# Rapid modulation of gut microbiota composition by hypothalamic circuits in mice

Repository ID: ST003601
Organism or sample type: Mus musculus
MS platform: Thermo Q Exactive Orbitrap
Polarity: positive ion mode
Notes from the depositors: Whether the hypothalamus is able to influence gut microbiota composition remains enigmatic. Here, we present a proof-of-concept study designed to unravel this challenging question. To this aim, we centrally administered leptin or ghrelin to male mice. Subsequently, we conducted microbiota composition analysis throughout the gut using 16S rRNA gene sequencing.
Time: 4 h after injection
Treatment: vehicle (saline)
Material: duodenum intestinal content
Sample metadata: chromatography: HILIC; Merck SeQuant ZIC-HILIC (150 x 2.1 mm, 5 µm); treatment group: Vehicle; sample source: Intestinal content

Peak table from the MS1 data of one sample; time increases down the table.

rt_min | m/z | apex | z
20.59 | 190.1073 | 5.0e4 | -
20.59 | 115.0725 | 4.4e4 | -
20.59 | 166.0724 | 4.3e4 | -
20.59 | 222.0549 | 4.2e4 | -
20.59 | 172.1331 | 4.1e4 | -
20.59 | 168.0654 | 3.7e4 | -
20.59 | 302.9139 | 3.6e4 | -
20.59 | 239.1487 | 3.4e4 | -
20.59 | 211.1077 | 3.2e4 | -
20.59 | 202.1800 | 3.1e4 | -
20.64 | 144.9821 | 1.1e6 | -
20.64 | 141.1134 | 5.2e5 | -
20.64 | 634.5403 | 1.7e5 | -
20.64 | 139.0178 | 7.6e4 | -
20.64 | 171.0056 | 6.2e4 | -
20.64 | 222.9985 | 3.6e4 | -
20.64 | 227.9538 | 3.4e4 | -
20.64 | 226.1547 | 3.1e4 | -
20.70 | 100.0757 | 2.1e6 | -
20.70 | 312.9427 | 6.5e4 | -
20.75 | 115.0697 | 1.7e6 | -
20.75 | 251.9901 | 5.0e4 | -
20.75 | 141.1386 | 4.4e4 | -
20.75 | 244.0351 | 3.9e4 | -
20.81 | 83.0399 | 1.4e5 | -
20.86 | 74.0965 | 1.8e6 | -
20.91 | 85.0761 | 3.7e4 | -
20.97 | 118.0662 | 1.3e5 | -
21.07 | 150.0583 | 1.2e6 | -
21.07 | 144.9822 | 1.0e6 | -
21.07 | 264.1202 | 3.2e4 | -
21.07 | 188.1281 | 3.1e4 | -
21.18 | 506.4925 | 3.9e4 | -
21.24 | 79.9898 | 5.6e5 | -
21.24 | 141.1134 | 4.8e5 | -
21.24 | 520.5087 | 3.8e5 | -
21.24 | 114.0629 | 3.3e5 | -
21.24 | 110.0600 | 9.1e4 | -
21.24 | 150.0775 | 6.7e4 | -
21.24 | 90.0942 | 3.8e4 | -
